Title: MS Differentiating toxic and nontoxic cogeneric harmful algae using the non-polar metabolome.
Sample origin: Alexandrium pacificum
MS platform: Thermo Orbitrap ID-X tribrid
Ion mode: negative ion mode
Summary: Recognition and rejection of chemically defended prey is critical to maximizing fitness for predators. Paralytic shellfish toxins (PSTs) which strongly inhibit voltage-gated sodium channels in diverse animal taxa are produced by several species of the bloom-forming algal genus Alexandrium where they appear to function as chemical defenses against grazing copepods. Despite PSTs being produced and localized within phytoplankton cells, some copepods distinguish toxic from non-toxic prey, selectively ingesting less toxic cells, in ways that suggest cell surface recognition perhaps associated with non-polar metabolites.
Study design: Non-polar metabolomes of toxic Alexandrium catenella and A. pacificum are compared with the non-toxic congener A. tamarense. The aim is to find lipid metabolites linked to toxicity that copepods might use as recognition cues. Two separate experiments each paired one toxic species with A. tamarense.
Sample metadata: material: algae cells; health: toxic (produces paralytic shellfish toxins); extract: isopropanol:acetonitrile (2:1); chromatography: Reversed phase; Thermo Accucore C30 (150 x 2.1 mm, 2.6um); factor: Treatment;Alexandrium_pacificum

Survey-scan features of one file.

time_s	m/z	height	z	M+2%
53	445.208	1.2e5	-	-
53	311.114	1.2e5	-	-
53	455.185	1.2e5	-	-
54	165.837	5.3e5	-	-
54	1009.705	2.5e5	1	-
54	423.179	2.5e5	-	-
54	651.411	2.3e5	-	-
54	459.224	2.3e5	-	-
54	415.198	2.2e5	-	-
54	501.196	2.0e5	-	-
54	513.233	1.9e5	-	-
54	343.176	1.9e5	-	-
54	315.181	1.8e5	-	-
54	167.834	1.8e5	-	-
54	329.161	1.7e5	-	-
54	195.103	1.7e5	-	-
54	431.193	1.6e5	-	-
54	311.150	1.6e5	-	-
54	315.145	1.6e5	-	-
54	257.140	1.6e5	-	-
54	283.119	1.6e5	-	-
54	403.198	1.6e5	-	-
54	571.237	1.6e5	-	-
54	431.229	1.6e5	-	-
54	507.238	1.5e5	-	-
54	359.150	1.5e5	-	-
54	411.203	1.5e5	-	-
54	501.271	1.5e5	-	-
54	383.171	1.3e5	-	-
54	437.195	1.3e5	-	-
54	367.176	1.3e5	-	-
54	269.140	1.3e5	-	-
54	725.354	1.3e5	-	-
54	335.150	1.2e5	-	-
54	262.057	1.1e5	-	-
54	381.228	1.1e5	-	-
54	163.840	5.9e5	-	-
54	385.187	2.6e5	-	-
54	215.129	2.5e5	-	-
54	371.207	2.4e5	-	-
54	443.229	2.4e5	-	-
54	241.145	2.0e5	-	-
54	397.187	1.7e5	-	-
54	355.176	1.6e5	-	-
54	441.213	1.6e5	-	-
54	511.256	1.5e5	-	-
54	491.243	1.4e5	-	-
54	241.109	1.3e5	-	-
54	221.118	1.2e5	-	-
54	543.282	1.2e5	-	-
54	455.229	1.2e5	-	-
54	373.150	1.2e5	-	-
54	255.124	1.1e5	-	-
54	246.960	1.1e5	-	-
54	293.140	1.1e5	-	-
54	529.267	1.1e5	-	-
55	257.820	3.5e5	-	-
55	209.834	2.9e5	-	-
55	313.166	2.2e5	-	-
55	429.213	2.0e5	-	-
55	383.207	1.8e5	-	-
55	397.223	1.7e5	-	-
55	499.256	1.5e5	-	-
55	259.817	1.4e5	-	-
55	606.264	1.3e5	-	-
55	485.240	1.3e5	-	-
55	457.208	1.3e5	-	-
55	459.261	1.3e5	-	-
55	289.938	1.1e5	-	-
55	541.267	1.1e5	-	-
55	253.145	1.1e5	-	-
55	255.823	3.3e5	-	-
55	255.161	2.6e5	-	-
55	327.181	1.8e5	-	-
55	323.186	1.7e5	-	-
55	399.166	1.7e5	-	-
55	309.135	1.7e5	-	-
55	285.171	1.6e5	-	-
55	413.218	1.6e5	-	-
55	493.245	1.5e5	-	-
55	587.270	1.5e5	-	-
55	385.166	1.5e5	-	-
55	709.359	1.4e5	-	-
55	219.846	1.4e5	-	-
55	325.166	1.2e5	-	-
55	381.192	1.1e5	-	-
56	229.145	2.8e5	-	-
56	189.008	2.0e5	-	-
56	401.218	1.9e5	-	-
56	571.275	1.9e5	-	-
56	435.216	1.7e5	-	-
56	263.129	1.7e5	-	-
56	513.272	1.7e5	-	-
56	573.291	1.4e5	-	-
56	439.234	1.3e5	-	-
56	385.223	2.8e5	-	-
56	269.122	2.0e5	-	-
56	343.212	1.8e5	-	-
56	445.245	1.7e5	-	-
56	589.286	1.6e5	-	-
56	563.119	1.4e5	-	-
56	350.126	1.4e5	-	-
56	843.467	1.3e5	1	-
56	544.213	1.3e5	-	-
56	557.296	1.3e5	-	-
56	393.124	1.3e5	-	-
56	515.251	1.3e5	-	-
56	163.897	1.2e5	-	-
56	501.196	1.2e5	-	-
56	529.303	1.1e5	-	-
56	473.276	1.1e5	-	-
56	367.212	1.1e5	-	-
57	527.343	6.1e5	-	-
57	341.197	2.7e5	-	-
57	387.184	2.2e5	-	-
57	415.234	2.1e5	-	-
57	495.261	1.6e5	-	-
57	273.081	1.6e5	-	-
57	441.250	1.5e5	-	-
57	471.261	1.4e5	-	-
57	483.261	1.1e5	-	-
58	221.082	6.2e5	1	-
58	299.187	3.7e5	-	-
58	311.187	3.5e5	-	-
58	688.326	3.0e5	-	-
58	687.180	2.8e5	-	-
58	399.239	2.2e5	-	-
58	159.975	2.2e5	-	-
58	173.926	1.7e5	-	-
58	608.262	1.4e5	-	-
58	307.192	1.1e5	-	-
58	309.171	1.1e5	-	-
58	325.202	3.8e5	-	-
58	313.202	2.5e5	-	-
58	651.203	2.1e5	-	-
58	173.435	1.6e5	-	-
58	661.338	1.5e5	1	-
58	695.465	1.3e5	-	-
58	527.251	1.1e5	-	-
58	653.200	1.1e5	-	-
58	807.490	1.1e5	-	-
59	689.177	2.6e5	1	31
59	369.228	2.3e5	-	-
59	373.223	1.7e5	-	-
59	415.307	1.7e5	-	-
59	305.176	1.4e5	-	-
59	361.123	1.3e5	-	-
59	748.428	1.3e5	-	-
59	776.499	1.3e5	-	-
59	527.287	1.2e5	-	-
59	719.406	6.5e5	1	61
59	1093.763	3.0e5	1	-
59	243.161	2.8e5	-	-
59	662.240	2.7e5	-	-
59	213.056	2.6e5	-	-
59	355.212	2.4e5	-	-
59	457.245	1.4e5	-	-
59	425.255	1.4e5	-	-
59	512.961	1.4e5	-	-
59	469.245	1.4e5	-	-
59	249.153	1.4e5	-	-
59	323.150	1.3e5	-	-
59	423.185	1.3e5	-	-
59	167.002	1.1e5	-	-
60	672.269	4.7e5	1	-
60	589.334	3.9e5	1	-
60	271.192	3.8e5	1	-
60	235.134	2.3e5	-	-
60	685.426	2.0e5	-	-
60	281.176	1.8e5	-	-
60	485.276	1.7e5	-	-
60	528.346	1.4e5	-	-
60	353.197	1.4e5	-	-
60	269.176	3.2e5	1	-
60	684.433	2.8e5	-	-
60	684.327	2.7e5	1	-
60	1127.724	2.2e5	1	-
60	1101.708	2.1e5	1	-
60	371.244	1.3e5	-	-
60	688.183	1.3e5	-	-
60	632.365	1.2e5	-	-
60	1081.718	1.2e5	-	-
60	499.292	1.2e5	-	-
61	285.207	3.5e5	1	-
61	443.265	1.7e5	-	-
61	462.964	1.6e5	-	-
61	513.308	1.3e5	-	-
61	359.126	3.8e5	-	-
61	339.217	3.5e5	-	-
61	357.228	2.2e5	-	-
61	1115.705	2.2e5	-	-
61	411.239	1.9e5	-	-
62	683.429	6.0e5	-	-
62	437.143	2.7e5	1	-
62	385.259	2.1e5	-	-
62	455.266	1.7e5	-	-
62	457.281	1.6e5	-	-
62	191.108	1.5e5	-	-
63	1009.705	3.4e5	1	25
63	327.218	3.1e5	1	-
63	413.255	2.3e5	-	-
63	425.218	2.2e5	-	-
63	301.202	1.3e5	-	-
63	253.083	1.1e5	-	-
63	638.354	2.9e5	-	-
63	437.201	1.7e5	-	-
63	653.323	1.1e5	-	-
64	160.842	6.8e5	-	-
64	162.839	6.1e5	-	-
64	255.823	4.1e5	-	-
64	193.816	3.2e5	-	-
64	645.309	3.0e5	1	44
64	257.176	2.5e5	-	-
64	164.836	2.2e5	-	-
64	1116.709	1.8e5	1	-
64	283.138	1.7e5	-	-
64	453.286	1.6e5	-	-
64	374.245	1.2e5	-	-
64	283.192	5.9e5	-	-
64	1156.625	5.2e5	1	-
64	1165.650	4.9e5	1	20
64	534.229	3.7e5	1	-
64	1067.702	3.5e5	1	27
64	353.233	3.1e5	1	-
64	383.244	2.6e5	-	-
64	769.316	1.8e5	-	-
64	622.359	1.6e5	-	-
64	469.281	1.6e5	-	-
64	315.218	1.4e5	-	-
64	373.202	1.3e5	-	-
64	1079.747	1.2e5	1	-
65	642.290	5.9e5	1	35
65	652.319	3.6e5	-	-
65	766.297	3.5e5	1	-
65	420.251	3.0e5	-	-
65	655.338	2.0e5	1	-
65	351.181	1.6e5	-	-
65	488.239	1.3e5	-	-
65	639.358	1.3e5	-	-
65	295.192	1.2e5	-	-
65	723.326	1.1e5	-	-
65	493.318	3.1e5	1	-
65	720.307	2.1e5	1	-
65	198.808	1.6e5	-	-
66	985.517	3.6e5	-	-
66	205.840	2.3e5	-	-
66	293.176	3.4e5	1	-
66	319.817	1.8e5	-	-
66	387.286	1.3e5	-	-
67	439.271	1.7e5	-	-
68	1127.724	1.5e5	-	-
68	427.270	1.5e5	-	-
68	239.129	1.4e5	-	-
68	512.961	1.3e5	-	-
69	427.234	3.3e5	-	-
69	309.153	2.0e5	-	-
69	454.245	1.6e5	-	-
69	337.238	1.5e5	-	-
69	699.158	1.4e5	-	-
69	357.207	1.3e5	-	-
69	417.205	1.1e5	-	-
70	1128.727	1.1e5	-	-
70	297.207	4.1e5	-	-
71	399.158	1.2e5	-	-
71	431.184	1.8e5	-	-
71	275.166	1.3e5	-	-
71	677.281	1.2e5	-	-
72	299.223	1.8e5	-	-
72	194.989	1.1e5	-	-
72	801.288	1.1e5	-	-
73	367.249	3.4e5	-	-
74	384.124	1.2e5	-	-
74	441.286	1.7e5	-	-
74	684.342	1.4e5	1	-
74	471.297	1.2e5	-	-
75	397.260	2.3e5	1	-
75	255.197	2.2e5	-	-
75	477.175	2.1e5	-	-
76	355.249	3.9e5	1	-
76	709.321	3.3e5	-	-
76	429.250	2.8e5	1	-
76	209.101	1.2e5	-	-
76	502.339	1.7e5	1	-
77	1165.651	6.0e5	1	20
77	293.140	3.4e5	1	-
77	381.264	3.1e5	1	-
78	168.836	5.3e5	-	-
78	257.820	2.6e5	-	-
78	174.829	2.2e5	-	-
78	207.837	1.8e5	-	-
78	165.837	1.5e5	-	-
79	562.956	4.0e5	1	-
79	289.181	3.0e5	-	-
79	399.275	2.3e5	-	-
79	673.344	1.6e5	1	-
79	1115.715	1.1e5	-	-
79	311.223	5.2e5	-	-
79	787.337	1.7e5	-	-
79	497.313	1.4e5	-	-
79	711.318	1.2e5	-	-
80	986.521	2.1e5	-	-
80	323.223	2.0e5	-	-
80	172.832	1.8e5	-	-
80	415.270	1.5e5	1	-
80	710.324	1.4e5	-	-
80	160.842	3.2e5	-	-
81	413.291	1.5e5	-	-
81	193.816	1.5e5	-	-
81	511.329	1.3e5	-	-
81	327.254	6.0e5	1	-
81	453.250	1.4e5	-	-
81	547.251	1.2e5	-	-
82	369.264	3.3e5	-	-
82	343.249	2.3e5	1	-
82	495.334	1.6e5	-	-
82	509.277	1.8e5	-	-
82	337.238	1.2e5	-	-
84	527.254	5.9e5	1	-
84	669.258	2.8e5	1	-
84	834.406	1.2e5	-	-
84	536.345	2.1e5	-	-
84	507.338	1.2e5	-	-
85	623.268	3.5e5	1	-
85	545.254	5.7e5	-	-
85	463.271	4.2e5	1	-
85	833.403	2.3e5	-	-
85	1127.724	2.1e5	1	-
85	326.242	2.0e5	-	-
86	309.207	2.9e5	-	-
86	427.307	2.4e5	-	-
86	455.302	1.8e5	-	-
86	485.313	1.4e5	-	-
86	821.452	1.3e5	1	-
86	415.249	1.2e5	-	-
86	293.213	3.3e5	-	-
86	589.143	2.0e5	-	-
86	591.140	1.6e5	-	-
87	546.257	2.3e5	-	-
87	547.254	1.7e5	-	-
87	835.467	1.2e5	-	-
87	201.802	3.8e5	-	-
87	469.237	3.2e5	1	-
87	200.859	2.2e5	-	-
87	321.814	2.1e5	-	-
87	317.212	1.1e5	-	-
88	321.174	4.0e5	1	-
88	395.280	2.6e5	-	-
88	593.242	2.2e5	-	-
88	411.275	1.8e5	-	-
88	477.323	1.6e5	-	-
88	475.167	1.5e5	1	80
88	315.196	1.4e5	-	-
88	357.264	1.2e5	-	-
88	229.181	1.1e5	-	-
89	192.989	1.4e5	-	-
89	511.292	1.3e5	-	-
90	279.164	1.2e5	-	-
90	612.953	3.9e5	-	-
90	478.272	1.4e5	-	-
90	497.274	1.3e5	-	-
90	276.992	1.3e5	-	-
91	721.365	1.2e5	1	-
91	481.318	1.2e5	-	-
91	580.349	3.6e5	1	-
91	499.329	1.3e5	-	-
92	547.269	4.4e5	1	41
92	289.181	2.7e5	-	-
92	671.349	1.6e5	1	-
92	823.467	1.6e5	1	-
92	422.255	1.4e5	-	-
92	173.435	1.3e5	-	-
93	625.284	3.6e5	1	-
93	671.274	2.3e5	1	-
93	405.017	1.4e5	-	-
94	446.313	1.8e5	-	-
95	481.258	1.7e5	-	-
95	496.306	1.2e5	-	-
95	574.321	1.1e5	-	-
95	409.296	3.8e5	-	-
96	343.227	6.6e5	-	-
96	373.010	1.7e5	-	-
96	463.217	3.5e5	1	-
96	342.215	1.4e5	-	-
97	353.200	4.8e5	1	-
97	344.231	1.8e5	-	-
98	359.222	2.7e5	-	-
99	341.212	5.0e5	-	-
99	707.344	2.9e5	1	-
99	295.228	1.3e5	-	-
99	293.213	1.5e5	-	-
100	297.244	6.4e5	-	-
100	249.150	1.2e5	-	-
101	578.248	2.5e5	1	-
101	651.299	1.8e5	1	-
101	435.312	1.5e5	1	-
101	263.166	1.2e5	-	-
101	397.227	3.0e5	1	-
101	624.238	2.4e5	1	-
101	1021.502	1.3e5	-	-
101	327.190	1.3e5	-	-
